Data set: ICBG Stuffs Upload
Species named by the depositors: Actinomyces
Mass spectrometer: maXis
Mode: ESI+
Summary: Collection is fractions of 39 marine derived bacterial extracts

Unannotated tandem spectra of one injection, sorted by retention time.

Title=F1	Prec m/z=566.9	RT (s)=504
#m/z (Th), Relative intensity
51.7, 183
59.3, 285
91.0, 247
121.1, 274
159.0, 672
179.1, 237
197.3, 194
209.0, 183
213.6, 204
226.9, 1000
228.0, 253
229.1, 226
230.9, 269
320.8, 269
322.9, 231
327.1, 194
336.2, 194
393.2, 231
441.3, 183
452.3, 285
501.4, 199
502.6, 274
509.4, 215
546.4, 231
563.4, 210
564.3, 199
564.4, 194
565.4, 188
END

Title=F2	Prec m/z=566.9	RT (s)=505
#m/z (Th), Relative intensity
51.2, 303
52.4, 189
83.6, 200
91.0, 269
116.0, 217
159.0, 611
160.0, 217
184.9, 263
225.1, 269
227.0, 1000
228.0, 211
283.3, 251
299.0, 200
310.1, 200
325.2, 251
327.2, 217
349.2, 240
362.9, 274
369.2, 194
477.3, 234
481.4, 229
498.4, 240
499.4, 206
503.4, 217
523.3, 229
524.3, 229
530.0, 360
532.4, 246
END

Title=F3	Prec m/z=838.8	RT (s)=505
#m/z (Th), Relative intensity
53.8, 179
61.6, 239
123.5, 191
133.0, 263
159.0, 295
160.0, 195
209.7, 183
218.1, 163
227.0, 1000
227.9, 271
291.9, 187
292.1, 195
298.9, 179
307.1, 175
362.9, 530
368.0, 195
388.2, 195
439.5, 175
475.9, 171
498.9, 227
498.9, 378
567.1, 171
696.0, 191
702.0, 211
763.6, 183
813.6, 175
818.5, 243
838.6, 235
END

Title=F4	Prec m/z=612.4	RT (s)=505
#m/z (Th), Relative intensity
109.1, 263
114.1, 329
115.1, 461
119.5, 240
128.7, 245
135.0, 311
173.0, 263
230.9, 258
235.2, 251
255.2, 270
255.2, 521
263.1, 258
295.1, 365
338.3, 275
338.3, 287
358.3, 287
369.3, 251
431.3, 251
431.8, 270
482.2, 245
558.0, 323
558.4, 258
576.9, 275
578.4, 311
609.8, 329
610.1, 347
610.3, 270
612.4, 1000
END

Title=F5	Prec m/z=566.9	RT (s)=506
#m/z (Th), Relative intensity
47.8, 103
49.9, 135
75.4, 92
96.5, 121
105.0, 135
157.0, 112
159.0, 469
183.8, 164
220.2, 144
226.7, 135
226.9, 1000
227.9, 132
230.9, 115
297.2, 129
327.3, 95
425.3, 129
433.3, 147
505.4, 106
520.8, 95
537.3, 115
542.0, 124
547.3, 132
563.4, 141
564.3, 129
564.4, 204
564.5, 115
566.8, 121
567.3, 101
END

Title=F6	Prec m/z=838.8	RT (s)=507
#m/z (Th), Relative intensity
59.9, 133
79.0, 136
94.1, 117
122.9, 147
147.0, 128
159.0, 565
160.0, 136
163.1, 120
227.0, 1000
294.9, 209
346.2, 158
359.8, 130
361.6, 155
362.9, 285
363.9, 122
366.9, 128
378.2, 133
430.1, 182
453.4, 141
498.9, 190
541.3, 133
585.9, 120
645.9, 147
670.5, 193
749.6, 128
771.9, 122
838.6, 117
838.7, 133
END

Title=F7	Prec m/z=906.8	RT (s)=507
#m/z (Th), Relative intensity
47.1, 148
64.6, 130
68.9, 118
71.2, 107
124.4, 118
135.0, 138
149.0, 123
159.0, 494
159.1, 120
188.9, 113
189.4, 148
227.0, 1000
228.0, 294
245.1, 118
255.2, 128
289.2, 123
311.3, 120
362.9, 353
393.2, 128
430.9, 146
431.9, 171
437.2, 123
480.8, 133
498.9, 166
533.2, 107
620.5, 115
865.5, 123
904.1, 128
END

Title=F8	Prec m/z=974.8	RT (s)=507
#m/z (Th), Relative intensity
46.4, 175
88.5, 186
88.7, 223
97.5, 197
137.1, 182
159.0, 248
167.7, 175
225.9, 226
227.0, 1000
233.1, 161
294.9, 161
294.9, 197
298.9, 237
312.9, 182
362.9, 464
363.2, 219
363.9, 215
385.3, 153
430.9, 412
431.9, 201
447.7, 172
566.9, 241
599.4, 164
647.5, 153
669.5, 219
684.1, 179
745.8, 179
816.7, 172
END

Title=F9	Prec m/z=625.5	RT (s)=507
#m/z (Th), Relative intensity
49.9, 121
86.5, 141
95.1, 128
96.1, 115
109.1, 145
115.1, 1000
116.1, 251
121.1, 121
135.0, 188
137.1, 113
139.1, 145
141.1, 158
144.8, 130
157.1, 119
165.6, 125
227.0, 175
237.2, 113
347.3, 145
351.3, 370
352.3, 379
365.3, 117
369.3, 154
370.3, 125
372.3, 132
383.3, 119
555.4, 115
611.5, 156
622.4, 145
END

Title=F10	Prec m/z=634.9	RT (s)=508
#m/z (Th), Relative intensity
114.1, 139
115.1, 155
123.2, 133
149.9, 201
159.0, 673
160.0, 146
161.6, 194
193.1, 129
220.1, 191
226.9, 1000
230.9, 129
311.9, 146
369.2, 152
383.3, 136
393.2, 129
429.2, 129
431.4, 136
441.3, 136
456.9, 129
461.3, 159
498.4, 155
509.1, 152
518.8, 133
564.8, 136
570.5, 162
598.9, 159
614.7, 194
632.4, 159
END

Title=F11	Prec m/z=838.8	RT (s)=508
#m/z (Th), Relative intensity
101.8, 145
112.9, 147
135.0, 153
136.0, 119
145.4, 125
159.0, 468
217.1, 122
223.8, 125
226.9, 1000
294.9, 241
322.9, 145
323.3, 116
338.5, 133
371.2, 122
415.2, 156
416.3, 125
420.9, 125
430.9, 207
472.4, 156
498.9, 122
548.8, 122
559.4, 127
611.7, 125
641.2, 125
719.4, 167
807.9, 150
835.6, 193
838.6, 161
END

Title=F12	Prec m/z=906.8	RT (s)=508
#m/z (Th), Relative intensity
77.6, 241
107.0, 201
107.1, 183
159.0, 223
162.6, 205
210.0, 228
225.0, 228
226.9, 973
230.9, 232
293.0, 223
333.2, 232
362.9, 1000
363.0, 366
364.9, 245
381.1, 188
430.9, 888
431.9, 228
498.9, 237
500.9, 322
502.8, 188
509.9, 237
544.2, 188
547.2, 188
649.5, 192
694.7, 196
820.7, 237
887.0, 277
903.7, 232
END

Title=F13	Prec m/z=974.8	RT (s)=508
#m/z (Th), Relative intensity
137.1, 150
159.0, 343
181.1, 133
226.9, 1000
230.9, 173
246.2, 160
270.9, 133
294.9, 360
301.2, 177
328.2, 153
362.9, 423
363.9, 143
384.8, 157
416.9, 147
430.9, 753
463.3, 140
464.6, 137
498.9, 167
524.8, 150
558.8, 137
566.9, 153
574.8, 147
614.4, 190
651.9, 140
669.5, 167
681.2, 137
708.6, 177
773.2, 137
END

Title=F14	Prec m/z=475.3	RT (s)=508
#m/z (Th), Relative intensity
62.6, 407
75.7, 287
82.3, 398
117.6, 343
134.1, 306
135.0, 472
159.0, 380
201.1, 306
248.7, 259
249.1, 306
256.6, 306
277.2, 398
301.9, 259
333.3, 472
335.2, 417
390.2, 370
393.4, 259
414.3, 269
424.8, 370
429.4, 296
461.4, 278
461.6, 398
473.3, 278
473.4, 352
473.4, 528
475.3, 1000
475.4, 278
475.4, 389
END

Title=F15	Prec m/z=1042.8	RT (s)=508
#m/z (Th), Relative intensity
147.0, 182
159.0, 339
182.4, 211
207.8, 190
208.1, 169
227.0, 1000
293.1, 190
320.2, 236
324.8, 186
362.9, 426
366.0, 186
402.9, 190
430.9, 298
498.9, 368
566.9, 351
578.1, 174
611.2, 236
634.4, 198
637.5, 169
637.9, 198
669.5, 252
704.8, 227
729.4, 219
740.6, 211
770.3, 219
817.9, 178
885.8, 169
937.4, 165
END

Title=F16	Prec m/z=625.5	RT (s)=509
#m/z (Th), Relative intensity
88.7, 185
95.3, 166
113.1, 178
115.1, 1000
116.1, 584
162.9, 188
163.2, 160
192.2, 172
225.1, 154
226.9, 163
227.2, 182
230.9, 154
237.2, 209
266.3, 151
333.3, 188
351.3, 351
351.4, 157
352.3, 292
352.3, 172
358.3, 160
365.3, 178
366.3, 148
369.3, 215
370.3, 259
387.0, 148
401.3, 163
623.4, 234
625.4, 163
END

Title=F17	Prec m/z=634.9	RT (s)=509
#m/z (Th), Relative intensity
75.0, 196
77.4, 204
91.0, 268
103.9, 204
115.1, 196
118.5, 224
159.0, 732
160.0, 192
161.0, 212
193.1, 240
226.9, 1000
227.9, 184
230.2, 204
249.1, 204
262.9, 172
275.2, 212
291.2, 172
351.2, 220
362.9, 176
480.1, 192
533.7, 192
545.4, 176
569.3, 172
599.4, 200
604.4, 176
632.9, 220
634.8, 192
634.9, 192
END

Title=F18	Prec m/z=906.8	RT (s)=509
#m/z (Th), Relative intensity
70.9, 127
159.0, 318
177.0, 165
197.8, 127
216.9, 159
227.0, 1000
228.0, 257
236.0, 127
253.2, 136
253.2, 136
254.1, 142
258.3, 130
271.0, 147
294.9, 361
326.0, 124
362.9, 309
364.9, 162
390.0, 142
419.3, 130
421.8, 153
429.3, 168
430.9, 205
431.9, 127
498.4, 136
498.9, 223
509.7, 171
548.5, 127
692.0, 130
END

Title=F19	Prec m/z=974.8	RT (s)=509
#m/z (Th), Relative intensity
123.0, 123
137.0, 112
157.8, 157
159.0, 224
171.1, 120
227.0, 1000
227.0, 152
229.0, 168
235.9, 125
294.9, 163
295.1, 176
323.9, 120
362.9, 195
366.9, 120
430.9, 531
437.2, 104
498.9, 173
525.2, 112
535.3, 104
639.3, 112
669.5, 117
709.3, 109
709.5, 115
814.7, 128
836.8, 112
933.8, 117
971.6, 133
972.6, 104
END

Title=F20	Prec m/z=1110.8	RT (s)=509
#m/z (Th), Relative intensity
46.7, 211
148.0, 193
159.0, 244
223.1, 216
226.4, 253
227.0, 1000
227.0, 249
243.9, 211
271.0, 408
294.9, 362
341.5, 235
353.5, 258
362.9, 202
362.9, 418
430.8, 282
430.9, 286
442.3, 258
495.2, 244
498.9, 596
549.2, 193
566.8, 202
566.9, 202
635.9, 230
673.4, 221
702.9, 207
770.8, 211
775.3, 263
990.9, 193
END

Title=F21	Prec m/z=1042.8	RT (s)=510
#m/z (Th), Relative intensity
51.3, 188
69.7, 214
150.0, 192
159.0, 450
227.0, 1000
228.0, 192
333.1, 179
344.2, 227
362.9, 511
398.2, 227
419.2, 240
430.9, 437
437.1, 240
498.9, 280
502.3, 175
517.5, 188
553.5, 197
605.3, 223
614.8, 192
634.8, 179
638.6, 218
733.8, 183
751.5, 179
771.6, 179
810.0, 179
882.6, 188
889.1, 179
1039.9, 188
END

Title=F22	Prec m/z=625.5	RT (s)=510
#m/z (Th), Relative intensity
76.6, 271
95.1, 234
105.9, 239
115.1, 1000
116.1, 702
116.1, 408
121.1, 500
124.6, 266
159.1, 243
208.2, 248
227.0, 353
228.6, 280
230.9, 303
237.2, 321
255.3, 243
277.2, 261
287.0, 261
337.3, 381
341.3, 280
351.3, 427
352.3, 550
353.3, 266
369.3, 628
369.3, 330
401.3, 289
623.4, 248
625.4, 578
625.6, 376
END

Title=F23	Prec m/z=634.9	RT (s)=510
#m/z (Th), Relative intensity
63.2, 124
64.2, 112
65.6, 104
68.1, 129
94.9, 147
119.5, 140
135.1, 112
159.0, 482
178.0, 104
197.1, 142
218.2, 112
227.0, 1000
228.0, 117
230.9, 127
305.2, 135
351.3, 147
365.3, 112
439.1, 109
474.3, 119
478.3, 107
529.3, 152
543.4, 122
599.3, 132
599.9, 124
601.4, 155
632.4, 109
632.5, 114
635.0, 117
END

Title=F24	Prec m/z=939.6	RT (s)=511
#m/z (Th), Relative intensity
101.5, 116
129.0, 106
216.9, 111
226.9, 448
228.0, 104
278.4, 116
302.2, 131
329.3, 124
352.8, 111
365.2, 106
372.2, 119
421.3, 106
429.2, 111
446.7, 119
566.9, 104
581.3, 104
631.4, 104
640.4, 102
661.4, 171
662.4, 102
707.5, 106
726.8, 106
805.5, 111
812.5, 106
924.5, 114
939.6, 1000
939.7, 196
939.8, 102
END

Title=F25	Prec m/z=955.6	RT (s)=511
#m/z (Th), Relative intensity
106.8, 310
117.1, 263
151.1, 404
160.0, 240
174.9, 240
227.0, 620
230.9, 246
248.3, 333
293.2, 257
300.8, 222
352.8, 222
372.2, 327
409.2, 228
420.9, 310
519.9, 228
555.1, 269
562.4, 304
588.5, 234
620.4, 287
669.5, 228
672.3, 228
683.5, 479
683.7, 228
684.5, 298
748.1, 228
951.7, 251
953.7, 310
955.6, 1000
END

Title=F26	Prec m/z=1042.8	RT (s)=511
#m/z (Th), Relative intensity
123.0, 170
159.0, 166
159.3, 155
175.0, 152
209.1, 148
226.9, 1000
227.0, 166
295.0, 170
305.1, 224
323.4, 224
345.0, 184
362.9, 296
363.0, 220
379.1, 188
430.9, 300
483.8, 152
498.9, 311
499.4, 155
502.9, 159
522.2, 152
553.5, 152
570.9, 148
598.9, 159
609.8, 148
642.2, 184
692.8, 159
695.5, 170
751.6, 199
END

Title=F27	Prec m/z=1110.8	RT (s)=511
#m/z (Th), Relative intensity
49.5, 205
125.2, 210
159.0, 205
166.9, 192
196.9, 205
199.0, 192
226.9, 567
249.4, 232
258.8, 232
262.4, 196
310.4, 250
311.6, 259
362.9, 1000
369.2, 192
430.9, 201
434.8, 188
461.2, 201
494.3, 196
612.4, 188
725.1, 201
758.2, 232
788.9, 223
808.2, 241
824.9, 219
940.6, 286
943.9, 188
974.3, 232
1040.9, 214
END

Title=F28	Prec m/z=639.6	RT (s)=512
#m/z (Th), Relative intensity
109.1, 269
111.1, 220
113.1, 238
115.1, 1000
116.1, 260
116.1, 220
121.1, 220
133.1, 220
141.1, 234
159.1, 405
208.7, 225
226.9, 286
265.2, 247
305.3, 242
347.3, 242
351.3, 396
352.3, 322
353.3, 229
366.3, 313
369.3, 370
383.3, 498
385.2, 300
463.3, 313
543.4, 251
600.4, 282
637.2, 229
637.3, 339
639.4, 322
END

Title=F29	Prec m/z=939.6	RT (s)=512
#m/z (Th), Relative intensity
137.1, 150
159.0, 121
176.9, 111
189.0, 116
205.1, 109
219.2, 127
227.0, 158
227.4, 106
236.1, 106
249.7, 145
279.2, 106
294.9, 116
305.2, 165
307.1, 111
329.3, 111
371.2, 127
432.3, 106
464.9, 137
476.3, 111
511.4, 119
618.8, 124
634.9, 109
669.5, 165
726.8, 140
777.7, 114
814.7, 106
937.7, 137
939.6, 1000
END

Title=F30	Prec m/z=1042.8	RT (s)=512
#m/z (Th), Relative intensity
62.6, 292
109.1, 253
121.0, 259
131.8, 326
134.5, 315
135.9, 303
159.0, 270
189.1, 287
191.1, 247
192.2, 236
227.0, 1000
228.0, 438
229.0, 264
294.9, 236
301.2, 236
363.0, 298
373.3, 348
430.9, 702
465.2, 292
494.3, 247
498.9, 596
511.4, 264
566.9, 270
659.6, 236
692.9, 303
753.5, 259
855.0, 242
936.5, 270
END
